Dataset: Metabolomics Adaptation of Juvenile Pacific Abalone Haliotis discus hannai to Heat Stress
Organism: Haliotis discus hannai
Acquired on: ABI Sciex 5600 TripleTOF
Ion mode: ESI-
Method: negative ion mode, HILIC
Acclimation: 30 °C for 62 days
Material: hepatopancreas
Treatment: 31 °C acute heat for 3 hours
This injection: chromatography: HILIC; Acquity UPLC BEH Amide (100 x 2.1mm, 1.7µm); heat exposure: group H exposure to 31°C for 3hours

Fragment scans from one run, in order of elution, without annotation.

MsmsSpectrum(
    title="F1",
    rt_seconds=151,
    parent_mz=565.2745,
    mzs=[79.9585, 112.9580, 122.9808, 137.9870, 140.9861, 225.0986, 227.0235, 239.1227, 255.2359, 267.1107, 279.1168, 285.1216, 309.2803, 329.2477, 331.2678, 360.1604, 374.1893, 384.1635, 386.1879, 388.1954, 400.1701, 406.2115, 483.2670, 497.2627, 499.3017, 521.2551, 547.2189, 563.4722],
    intensities=[26, 39, 13, 13, 26, 13, 13, 26, 26, 39, 13, 13, 52, 39, 26, 13, 26, 13, 13, 13, 13, 52, 64, 26, 26, 100, 26, 26]
)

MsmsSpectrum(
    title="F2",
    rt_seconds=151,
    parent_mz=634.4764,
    mzs=[62.9651, 79.9572, 80.9189, 96.9669, 122.9761, 124.9695, 126.9061, 137.9837, 152.9970, 153.9929, 201.1479, 202.8836, 227.1908, 429.2124, 432.2865, 447.2955, 450.3113, 458.2396, 483.2701, 499.2766, 512.1829, 558.1907, 565.2383, 572.2762, 580.2545, 590.2256, 616.2557, 632.4289],
    intensities=[5, 5, 5, 5, 6, 5, 5, 6, 6, 6, 100, 6, 6, 6, 6, 6, 11, 11, 6, 6, 11, 11, 55, 6, 11, 6, 6, 6]
)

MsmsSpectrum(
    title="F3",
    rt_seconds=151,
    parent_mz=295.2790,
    mzs=[59.0168, 59.9707, 61.9887, 63.9637, 72.9958, 79.9547, 80.9202, 82.0301, 99.0397, 106.0661, 109.0376, 110.0319, 111.0513, 114.0029, 115.0451, 117.0662, 122.9745, 124.0146, 125.0292, 126.0543, 132.9381, 134.0585, 137.1102, 137.9788, 140.9844, 187.0190, 191.1310, 195.0835],
    intensities=[100, 29, 33, 33, 29, 33, 29, 67, 29, 29, 29, 29, 29, 29, 33, 33, 67, 33, 29, 29, 29, 33, 29, 33, 33, 29, 29, 29]
)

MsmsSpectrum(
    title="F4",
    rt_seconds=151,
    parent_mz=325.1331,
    mzs=[59.0158, 61.9887, 78.9152, 79.9598, 80.9151, 85.0302, 100.0408, 112.9819, 122.9745, 137.0938, 139.0721, 141.0862, 144.0714, 147.0162, 154.0766, 155.0287, 169.0886, 181.1297, 183.0107, 197.0375, 203.1379, 207.1028, 211.0489, 236.0641, 243.0152, 263.0358, 263.2068, 265.1391],
    intensities=[50, 50, 50, 50, 25, 75, 100, 25, 25, 25, 25, 50, 100, 25, 25, 25, 25, 50, 100, 50, 25, 50, 25, 25, 25, 25, 25, 50]
)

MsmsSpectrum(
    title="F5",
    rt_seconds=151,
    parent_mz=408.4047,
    mzs=[59.0136, 61.9876, 63.9143, 73.0307, 78.9189, 79.9572, 80.9126, 85.0289, 87.0441, 95.0227, 113.0252, 122.9777, 124.0068, 136.9375, 205.0633, 233.0746, 264.1104, 265.1116, 271.0294, 278.1855, 281.1985, 282.0451, 283.0680, 283.2406, 289.1842, 299.1770, 300.1817, 390.1222],
    intensities=[33, 100, 29, 33, 33, 29, 29, 29, 29, 29, 33, 33, 33, 33, 33, 29, 29, 29, 29, 29, 29, 29, 33, 33, 29, 29, 29, 33]
)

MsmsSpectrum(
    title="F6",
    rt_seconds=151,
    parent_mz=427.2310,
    mzs=[59.0147, 61.9876, 79.9623, 80.9164, 85.9958, 89.0272, 94.9789, 110.0053, 113.0402, 120.9601, 122.9745, 135.0300, 137.9887, 152.9952, 199.0329, 199.1677, 255.1753, 258.9402, 263.9711, 284.0500, 284.9389, 288.0525, 298.1861, 307.0994, 309.2877, 351.2394, 367.2087, 367.3541],
    intensities=[8, 12, 4, 3, 3, 3, 4, 3, 3, 4, 24, 4, 4, 16, 4, 100, 4, 3, 3, 4, 4, 3, 3, 4, 4, 4, 4, 8]
)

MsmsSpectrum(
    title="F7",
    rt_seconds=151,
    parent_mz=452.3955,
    mzs=[59.0179, 61.9887, 94.9748, 113.0207, 122.9730, 126.9014, 137.9837, 155.0550, 199.1677, 201.1001, 224.0583, 225.1534, 227.2014, 256.2427, 291.2598, 296.1633, 307.2669, 308.2061, 309.2778, 352.2383, 367.2787, 368.2624, 376.1927, 386.2017, 408.1994, 416.1078, 427.2088, 434.3020],
    intensities=[13, 38, 13, 13, 51, 13, 13, 13, 51, 13, 13, 13, 38, 13, 11, 11, 11, 11, 100, 13, 13, 13, 13, 13, 13, 13, 13, 25]
)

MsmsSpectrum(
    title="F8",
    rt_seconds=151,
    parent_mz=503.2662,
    mzs=[61.9898, 99.0089, 122.9808, 137.9854, 152.9918, 227.0383, 275.2004, 309.2704, 311.1019, 324.0385, 325.1728, 328.0554, 331.0811, 336.0758, 339.2132, 341.9207, 355.1931, 356.2613, 358.1444, 368.2758, 369.0449, 369.2393, 415.0536, 421.2174, 429.2182, 452.3295, 467.3118, 476.1847],
    intensities=[23, 10, 34, 23, 11, 23, 100, 34, 10, 10, 11, 10, 10, 10, 10, 10, 10, 10, 10, 11, 10, 10, 11, 11, 11, 57, 11, 11]
)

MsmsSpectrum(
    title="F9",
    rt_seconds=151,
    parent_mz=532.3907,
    mzs=[44.9975, 59.0136, 61.9865, 73.0259, 78.9152, 122.9839, 126.9045, 137.9870, 152.9918, 158.1165, 194.0446, 196.0288, 242.0435, 279.2272, 285.2521, 307.2620, 328.2387, 328.9622, 329.2477, 336.2819, 338.3079, 340.0834, 340.7653, 353.2280, 361.2734, 367.2491, 488.1915, 503.2440],
    intensities=[3, 26, 1, 1, 8, 1, 1, 3, 1, 3, 1, 1, 3, 1, 4, 17, 1, 1, 100, 1, 1, 1, 1, 1, 1, 1, 1, 3]
)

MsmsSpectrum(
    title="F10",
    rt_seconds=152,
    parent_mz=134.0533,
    mzs=[41.0155, 53.0144, 59.0157, 64.0064, 65.0143, 66.0130, 68.0320, 79.0175, 79.9585, 80.9644, 90.0137, 92.0248, 106.0255, 107.0379, 110.9077],
    intensities=[3, 3, 3, 3, 10, 3, 6, 3, 6, 6, 3, 45, 3, 100, 3]
)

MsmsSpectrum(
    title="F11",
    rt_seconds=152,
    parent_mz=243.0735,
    mzs=[41.9978, 59.0136, 61.9854, 66.0381, 68.0147, 68.9975, 71.0151, 78.0325, 79.9572, 80.9669, 82.0300, 83.0489, 85.0302, 94.0294, 96.0391, 96.9613, 99.0075, 108.0435, 110.0244, 111.0187, 120.0422, 122.0226, 124.0333, 125.0606, 127.0232, 134.0324, 138.9726, 152.0354],
    intensities=[64, 5, 2, 5, 2, 2, 2, 2, 5, 5, 7, 2, 2, 3, 2, 36, 2, 2, 22, 100, 2, 3, 2, 2, 2, 2, 19, 3]
)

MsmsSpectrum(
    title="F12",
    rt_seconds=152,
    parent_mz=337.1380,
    mzs=[44.9975, 46.9970, 59.0136, 61.9887, 72.9910, 78.9164, 79.9585, 85.0237, 94.9816, 99.0551, 107.9865, 122.9792, 124.0067, 137.9837, 139.1085, 141.0678, 147.0451, 159.0349, 164.0718, 171.1027, 172.0397, 185.0352, 189.0809, 203.1138, 211.1387, 255.2246, 318.8607, 329.2322],
    intensities=[5, 15, 15, 100, 5, 10, 5, 5, 5, 5, 5, 15, 5, 5, 5, 10, 15, 5, 15, 5, 5, 10, 5, 10, 10, 10, 10, 10]
)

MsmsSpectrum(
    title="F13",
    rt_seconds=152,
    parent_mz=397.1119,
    mzs=[79.9559, 94.9802, 122.9761],
    intensities=[14, 6, 100]
)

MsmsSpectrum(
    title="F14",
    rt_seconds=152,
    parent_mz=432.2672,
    mzs=[45.9947, 59.0125, 61.9887, 72.9958, 79.9534, 87.0087, 94.9789, 98.0269, 100.0014, 122.9792, 124.0130, 137.9886, 140.9894, 217.9808, 284.1399, 286.0809, 287.0253, 288.0643, 290.1383, 297.1483, 298.1884, 303.2426, 305.9257, 330.1610, 352.2460, 370.2606, 388.1344, 397.1761],
    intensities=[3, 6, 100, 3, 6, 3, 3, 3, 3, 13, 3, 6, 3, 3, 3, 3, 3, 3, 3, 3, 3, 3, 3, 3, 3, 3, 3, 3]
)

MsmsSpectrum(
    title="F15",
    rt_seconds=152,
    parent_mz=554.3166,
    mzs=[44.9984, 61.9898, 78.9576, 122.9761, 123.9817, 140.0132, 163.0779, 170.9998, 193.1548, 196.0405, 205.0189, 224.0119, 231.2181, 242.0390, 243.0764, 251.1928, 255.2381, 285.2567, 311.2356, 328.2207, 329.2450, 464.0092, 494.0899, 508.3036, 510.2985, 526.2914],
    intensities=[10, 3, 1, 2, 1, 9, 1, 1, 1, 2, 1, 1, 1, 9, 1, 1, 1, 9, 1, 1, 100, 1, 1, 2, 1, 1]
)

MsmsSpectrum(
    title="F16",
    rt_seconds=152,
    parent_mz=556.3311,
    mzs=[44.9984, 61.9865, 78.9563, 94.9802, 99.9564, 119.9790, 122.9745, 137.9820, 140.0066, 171.0090, 196.0346, 214.0503, 242.0412, 282.0356, 285.2686, 287.2730, 303.2279, 311.1588, 312.1338, 329.2450, 330.2530, 331.0937, 331.2549, 331.3802, 346.0464, 426.2245, 496.3071, 554.2928],
    intensities=[11, 3, 3, 3, 3, 3, 5, 5, 8, 8, 8, 3, 14, 5, 5, 8, 8, 3, 3, 25, 8, 3, 100, 3, 3, 5, 5, 5]
)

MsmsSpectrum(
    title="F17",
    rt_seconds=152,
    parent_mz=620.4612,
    mzs=[122.9729, 140.0083, 153.0056, 201.1478, 287.2635, 312.1611, 331.2651, 349.2037, 375.2174, 418.2834, 436.2838, 485.1717, 486.2000, 499.1696, 515.2086, 516.2202, 517.1977, 543.1826, 544.1984, 545.1988, 546.2263, 556.3195, 557.3076, 558.1938, 575.2349, 576.2397, 588.1855, 590.2186],
    intensities=[2, 4, 2, 100, 2, 2, 8, 2, 2, 2, 10, 2, 6, 2, 2, 6, 2, 4, 31, 4, 4, 2, 2, 2, 2, 8, 2, 4]
)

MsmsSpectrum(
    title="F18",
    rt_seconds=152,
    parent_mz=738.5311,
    mzs=[122.9745, 137.9787, 201.1438, 227.1970, 255.2381, 257.0711, 480.2995, 486.2030, 494.2774, 523.3199, 544.1984, 555.1898, 556.3195, 562.3651, 576.2532, 591.3560, 593.3774, 606.3427, 617.4177, 619.3677, 620.2283, 620.4174, 663.3894, 664.2258, 664.4503, 665.4432, 678.4625, 679.4219],
    intensities=[7, 2, 16, 2, 7, 2, 2, 2, 2, 2, 11, 2, 2, 2, 2, 2, 4, 2, 2, 2, 7, 16, 2, 2, 100, 2, 2, 4]
)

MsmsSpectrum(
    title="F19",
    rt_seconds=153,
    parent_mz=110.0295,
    mzs=[40.0199, 41.9996, 50.0031, 81.0213, 82.0313, 110.0274],
    intensities=[43, 50, 43, 100, 43, 50]
)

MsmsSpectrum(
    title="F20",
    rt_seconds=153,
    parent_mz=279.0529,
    mzs=[41.9987, 43.0221, 59.0157, 61.9920, 66.0358, 68.0158, 78.0325, 78.9164, 80.9151, 82.0288, 84.0443, 92.0477, 94.0321, 95.0117, 96.0474, 96.9571, 98.0214, 108.0435, 110.0244, 111.0172, 120.0406, 122.0288, 124.0459, 140.0349, 152.0337, 153.0369, 200.0591, 243.0633],
    intensities=[37, 1, 1, 1, 4, 1, 1, 2, 1, 14, 1, 1, 1, 1, 3, 1, 2, 3, 100, 60, 2, 5, 3, 11, 19, 4, 35, 12]
)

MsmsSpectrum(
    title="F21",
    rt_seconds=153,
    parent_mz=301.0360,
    mzs=[41.9996, 59.0125, 61.9876, 79.9559, 80.9682, 94.9816, 96.9627, 99.9564, 110.0244, 111.0187, 122.9745, 125.0685, 134.9875, 137.9853, 152.0389, 153.0334, 157.1178, 200.0650, 223.0811, 225.0226, 241.2068, 243.0129, 254.9440, 257.2153, 282.9946, 284.9933, 295.2617, 301.0320],
    intensities=[15, 36, 15, 7, 7, 29, 7, 36, 22, 100, 74, 7, 22, 15, 7, 7, 7, 7, 7, 7, 22, 15, 7, 7, 7, 15, 15, 15]
)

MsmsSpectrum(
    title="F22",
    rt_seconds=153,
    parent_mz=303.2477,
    mzs=[41.9987, 59.0136, 66.0370, 82.0288, 84.0443, 108.0435, 110.0244, 111.0187, 117.0175, 122.0226, 122.9760, 140.0349, 152.0320, 153.0265, 182.0461, 200.0551, 243.0611],
    intensities=[40, 7, 3, 10, 1, 2, 91, 100, 1, 4, 1, 14, 17, 6, 2, 29, 13]
)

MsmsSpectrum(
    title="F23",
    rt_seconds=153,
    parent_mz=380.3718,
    mzs=[41.9996, 59.0190, 61.9821, 66.0336, 80.9644, 82.0313, 89.0258, 94.0280, 94.9789, 96.0474, 108.0435, 110.0215, 111.0202, 113.0177, 122.0319, 122.9792, 124.0412, 134.9989, 135.9722, 140.0299, 152.0389, 153.0299, 200.0591, 212.0667, 218.0057, 243.0633, 284.2750, 303.2279],
    intensities=[5, 5, 5, 4, 10, 15, 5, 10, 5, 10, 15, 54, 100, 5, 5, 15, 5, 5, 15, 15, 21, 10, 21, 5, 5, 26, 5, 5]
)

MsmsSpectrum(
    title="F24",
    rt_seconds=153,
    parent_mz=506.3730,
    mzs=[59.0125, 60.9958, 61.9865, 73.0282, 80.9189, 122.9760, 124.0020, 124.9773, 156.0785, 158.1200, 182.0556, 218.0555, 224.0203, 232.0308, 256.2314, 257.2198, 259.2365, 261.9746, 281.2526, 283.1979, 285.2282, 301.2173, 302.2181, 303.2279, 346.1065, 350.1471, 399.2400, 443.2889],
    intensities=[27, 5, 2, 2, 2, 2, 3, 2, 2, 5, 2, 2, 2, 3, 2, 5, 3, 3, 25, 2, 3, 26, 3, 100, 2, 2, 2, 3]
)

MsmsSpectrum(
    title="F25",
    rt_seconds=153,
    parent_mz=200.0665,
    mzs=[41.9987, 52.0174, 55.0180, 61.9876, 66.0370, 68.0147, 70.0262, 71.0116, 79.9585, 80.9707, 82.0364, 82.9157, 90.0391, 94.0308, 96.9640, 97.9449, 109.0214, 110.0259, 118.0382, 120.9847, 122.0242, 124.0380, 131.9774, 156.1505, 169.0373, 173.0438],
    intensities=[67, 29, 67, 33, 33, 33, 29, 33, 100, 29, 67, 29, 29, 67, 29, 29, 29, 67, 29, 29, 67, 29, 29, 33, 29, 29]
)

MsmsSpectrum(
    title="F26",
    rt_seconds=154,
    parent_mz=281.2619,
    mzs=[41.9987, 54.0363, 59.0136, 61.9887, 66.0358, 81.0175, 82.0326, 84.0482, 87.0087, 95.0145, 108.0405, 110.0230, 111.0187, 112.0294, 117.0175, 120.0452, 122.0288, 124.0099, 132.0339, 137.9870, 140.0349, 152.0354, 153.0299, 167.0244, 200.0531, 202.0637, 243.0655, 245.0721],
    intensities=[96, 2, 4, 2, 6, 2, 10, 2, 2, 2, 6, 100, 56, 6, 4, 4, 8, 4, 6, 4, 11, 27, 10, 6, 38, 4, 13, 4]
)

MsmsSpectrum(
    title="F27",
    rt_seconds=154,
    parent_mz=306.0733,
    mzs=[61.9887],
    intensities=[100]
)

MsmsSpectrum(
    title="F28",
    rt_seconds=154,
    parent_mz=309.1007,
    mzs=[59.0157, 61.9887, 62.9829, 63.9929, 71.0128, 82.0326, 96.9571, 100.0421, 104.0366, 106.0400, 110.0244, 111.0187, 115.0586, 122.0350, 124.0036, 130.0455, 132.9980, 138.0513, 140.0365, 141.0628, 150.0252, 151.0718, 160.0378, 161.0955, 162.0225, 179.1040, 199.0724, 229.0819],
    intensities=[3, 100, 3, 5, 1, 3, 1, 1, 4, 1, 4, 7, 1, 3, 1, 1, 1, 1, 3, 3, 1, 1, 1, 4, 1, 3, 1, 7]
)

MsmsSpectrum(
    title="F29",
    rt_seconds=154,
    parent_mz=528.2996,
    mzs=[44.9975, 59.0114, 61.9887, 78.9601, 140.0116, 196.0365, 200.0571, 224.0329, 242.0412, 243.0611, 259.2410, 284.1020, 303.2353, 308.0481, 335.3006, 377.0707, 500.2817],
    intensities=[12, 2, 2, 3, 9, 3, 2, 2, 13, 7, 4, 2, 100, 4, 2, 3, 2]
)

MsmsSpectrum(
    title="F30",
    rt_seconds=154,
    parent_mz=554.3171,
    mzs=[45.0013, 78.9576, 122.9714, 140.0149, 171.0035, 180.0248, 183.0753, 196.0365, 224.0224, 231.2095, 242.0368, 243.0699, 255.2268, 259.2455, 273.0945, 285.2591, 301.2100, 303.2303, 309.1591, 310.0863, 328.2334, 329.2424, 335.2826, 358.2400, 409.2362, 421.0413, 422.0251, 528.2598],
    intensities=[7, 1, 2, 2, 2, 1, 1, 4, 1, 2, 9, 1, 1, 1, 1, 5, 1, 16, 4, 1, 1, 100, 1, 1, 2, 1, 1, 2]
)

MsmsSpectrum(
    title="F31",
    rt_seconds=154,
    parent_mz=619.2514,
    mzs=[75.0086, 78.9551, 140.0166, 152.9934, 155.0042, 167.0371, 171.0016, 183.0981, 199.0328, 243.0567, 313.0307, 329.2450, 457.2532, 459.2447, 485.1996, 513.1818, 515.2086, 516.2138, 525.1797, 541.2487, 541.5103, 543.1957, 544.2017, 545.2283, 554.2994, 559.1836, 575.2281, 587.1942],
    intensities=[2, 1, 1, 2, 1, 1, 1, 1, 1, 1, 1, 4, 2, 3, 8, 2, 30, 3, 3, 2, 2, 100, 2, 2, 3, 2, 16, 7]
)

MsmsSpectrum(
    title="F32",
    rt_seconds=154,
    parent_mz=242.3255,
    mzs=[41.9996, 58.0289, 61.9931, 66.0404, 68.9952, 78.9626, 81.0226, 83.0527, 85.0315, 86.9903, 93.0210, 96.9613, 99.0061, 107.0496, 110.0303, 111.0202, 112.9520, 124.0287, 126.0227, 128.0501, 144.0477, 152.0077, 162.0583, 169.9924, 171.0678, 181.1617, 208.0037, 208.8335],
    intensities=[50, 43, 50, 43, 43, 43, 50, 43, 43, 43, 43, 43, 43, 43, 43, 100, 43, 43, 43, 43, 43, 43, 43, 43, 43, 100, 43, 43]
)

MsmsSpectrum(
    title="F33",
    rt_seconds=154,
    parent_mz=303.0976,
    mzs=[41.9996, 59.0136, 66.0359, 82.0288, 108.0449, 110.0245, 111.0202, 122.0242, 124.0396, 140.0349, 152.0337, 153.0300, 200.0571, 243.0633],
    intensities=[43, 3, 3, 7, 2, 79, 100, 4, 1, 8, 13, 6, 29, 11]
)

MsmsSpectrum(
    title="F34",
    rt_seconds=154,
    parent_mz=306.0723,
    mzs=[61.9887, 111.0187],
    intensities=[100, 1]
)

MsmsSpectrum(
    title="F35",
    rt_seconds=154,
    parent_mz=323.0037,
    mzs=[59.0168, 61.9887, 78.9189, 79.9572, 110.0259, 111.0232, 190.9600],
    intensities=[2, 96, 100, 2, 2, 2, 4]
)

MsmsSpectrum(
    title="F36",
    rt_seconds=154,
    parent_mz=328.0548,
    mzs=[40.0181, 42.0005, 59.0147, 61.9865, 78.9164, 79.9585, 80.9657, 82.0339, 84.0070, 93.9708, 97.0693, 98.0617, 110.0230, 111.0173, 112.0205, 122.0257, 122.9745, 124.0052, 126.9789, 137.9820, 138.9875, 140.0349, 151.0183, 153.0282, 195.9913, 200.0591, 211.1428, 212.1364],
    intensities=[41, 8, 3, 15, 3, 3, 5, 2, 100, 3, 2, 2, 6, 85, 5, 3, 2, 3, 8, 3, 5, 3, 3, 3, 3, 3, 3, 5]
)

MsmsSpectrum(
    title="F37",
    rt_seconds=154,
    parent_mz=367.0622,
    mzs=[79.9572, 94.9802, 122.9761],
    intensities=[8, 7, 100]
)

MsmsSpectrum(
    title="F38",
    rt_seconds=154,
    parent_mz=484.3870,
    mzs=[59.0125, 79.9585, 80.9631, 94.9802, 122.9761, 158.1147, 181.0048, 240.0384, 255.2291, 256.2292, 279.2388, 281.2455],
    intensities=[25, 6, 1, 12, 71, 1, 1, 6, 2, 6, 1, 100]
)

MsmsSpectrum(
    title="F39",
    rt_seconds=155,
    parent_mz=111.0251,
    mzs=[41.9996, 111.0217],
    intensities=[100, 1]
)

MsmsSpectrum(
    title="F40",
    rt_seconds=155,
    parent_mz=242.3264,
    mzs=[42.0014, 45.9908, 50.0071, 61.9876, 69.0734, 71.0483, 78.9601, 79.9585, 81.0213, 83.0361, 109.0126, 110.0289, 111.0173, 121.0280, 124.0021, 130.0696, 138.0282, 139.0140, 143.0779, 152.1100, 224.1571, 225.1470],
    intensities=[33, 29, 29, 100, 29, 29, 29, 67, 29, 33, 33, 29, 29, 29, 29, 29, 33, 29, 29, 29, 29, 33]
)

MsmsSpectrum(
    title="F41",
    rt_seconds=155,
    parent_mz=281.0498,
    mzs=[41.9987, 59.0136, 66.0347, 80.9189, 82.0301, 94.0281, 96.0460, 99.0481, 108.0493, 110.0230, 111.0187, 112.0368, 113.0267, 117.0175, 122.0226, 124.0381, 138.0563, 140.0332, 142.0392, 152.0337, 153.0300, 182.0461, 200.0551, 202.0657, 243.0611, 245.0656],
    intensities=[76, 1, 4, 1, 8, 1, 1, 1, 2, 100, 61, 2, 1, 2, 9, 2, 1, 15, 1, 21, 9, 1, 36, 2, 16, 1]
)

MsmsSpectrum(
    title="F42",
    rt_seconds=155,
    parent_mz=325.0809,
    mzs=[41.9996, 59.0114, 66.0381, 68.0147, 68.9928, 71.0128, 78.9176, 80.9176, 82.0301, 85.0263, 92.0464, 100.0422, 108.0420, 110.0245, 111.0187, 117.0190, 122.0226, 124.0036, 140.0349, 141.0895, 144.0663, 152.0372, 153.0300, 169.0830, 181.1258, 183.0106, 200.0551, 243.0546],
    intensities=[19, 2, 1, 2, 1, 1, 1, 61, 4, 2, 1, 2, 3, 84, 100, 2, 6, 3, 9, 2, 2, 17, 8, 2, 2, 2, 34, 14]
)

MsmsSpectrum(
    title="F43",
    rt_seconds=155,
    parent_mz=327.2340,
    mzs=[42.0005, 59.0136, 82.0262, 83.0233, 85.0276, 97.0665, 98.0256, 110.0230, 111.0187, 123.9989, 130.0247, 132.0064, 137.0427, 140.0349, 150.0149, 152.0372, 164.0376, 171.1064, 174.0176, 175.0164, 183.1456, 185.1136, 192.0237, 195.1365, 211.1305, 221.1146, 229.1415, 309.2085],
    intensities=[14, 10, 19, 19, 19, 10, 10, 55, 43, 24, 10, 10, 10, 19, 10, 10, 14, 14, 24, 14, 19, 10, 24, 10, 100, 19, 36, 14]
)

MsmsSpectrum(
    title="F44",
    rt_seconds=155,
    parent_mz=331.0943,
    mzs=[59.0157, 84.0122, 87.0087, 110.0230, 111.0261, 152.0303, 200.0551, 243.0611, 253.1767],
    intensities=[2, 1, 100, 4, 2, 1, 1, 2, 1]
)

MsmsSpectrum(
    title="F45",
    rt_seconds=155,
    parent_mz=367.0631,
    mzs=[79.9560, 94.9816, 122.9761],
    intensities=[9, 8, 100]
)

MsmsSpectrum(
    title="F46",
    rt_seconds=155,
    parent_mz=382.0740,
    mzs=[79.9572, 80.9631, 93.9722, 94.9789, 119.9744, 120.9832, 122.9761, 137.9853],
    intensities=[12, 12, 3, 3, 2, 2, 9, 100]
)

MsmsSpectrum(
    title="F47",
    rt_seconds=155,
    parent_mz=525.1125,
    mzs=[41.9996, 79.9572, 80.9695, 110.0245, 111.0187, 120.9770, 132.0323, 137.9870, 152.0320, 153.0317, 191.9809, 200.0551, 243.0589, 244.0678, 245.0722, 279.0393, 280.0496, 281.0358, 324.0157, 329.2450, 392.0396],
    intensities=[3, 2, 2, 5, 15, 2, 2, 18, 3, 2, 2, 12, 100, 3, 2, 2, 3, 47, 5, 3, 3]
)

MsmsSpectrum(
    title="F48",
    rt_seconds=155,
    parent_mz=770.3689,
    mzs=[44.9994, 243.0611, 281.0311, 301.2173, 325.0612, 525.0800, 526.0916, 526.2528],
    intensities=[2, 4, 3, 18, 2, 3, 6, 100]
)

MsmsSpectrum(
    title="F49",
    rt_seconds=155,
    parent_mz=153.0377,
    mzs=[41.0200, 42.0005, 50.0041, 53.0021, 59.0211, 66.0096, 68.9963, 73.0306, 78.9214, 79.0388, 79.9560, 81.0188, 82.0326, 92.0248, 95.0172, 96.9599, 109.0244],
    intensities=[50, 100, 43, 43, 50, 43, 50, 43, 43, 43, 100, 100, 43, 43, 50, 43, 50]
)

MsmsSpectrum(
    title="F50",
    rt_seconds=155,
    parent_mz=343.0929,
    mzs=[41.9978, 55.0211, 59.0168, 85.0289, 91.0433, 96.9627, 99.0089, 99.9213, 100.9353, 110.0230, 111.0202, 113.0013, 115.9225, 116.9339, 117.9390, 136.9358, 137.9952, 142.9367, 153.0299, 154.9447, 170.9355, 182.0442, 190.9697, 194.9402, 200.0452, 243.0589, 270.0885, 283.2570],
    intensities=[20, 40, 20, 40, 20, 20, 80, 20, 40, 40, 100, 20, 40, 40, 20, 20, 20, 20, 20, 20, 40, 20, 20, 20, 20, 20, 20, 60]
)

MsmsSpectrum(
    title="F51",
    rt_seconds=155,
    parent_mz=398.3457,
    mzs=[59.0125, 60.0240, 61.9909, 79.9534, 80.9644, 93.9722, 98.9544, 106.9812, 110.0185, 113.1029, 122.9807, 123.9786, 125.0747, 126.0006, 131.8886, 134.0487, 137.9952, 153.9823, 171.0494, 218.0700, 219.0901, 224.0708, 228.0345, 235.0956, 237.0388, 255.2358, 283.2547, 338.2380],
    intensities=[7, 7, 9, 17, 53, 7, 9, 7, 9, 7, 17, 9, 7, 7, 7, 17, 9, 100, 9, 9, 7, 7, 7, 7, 7, 79, 9, 9]
)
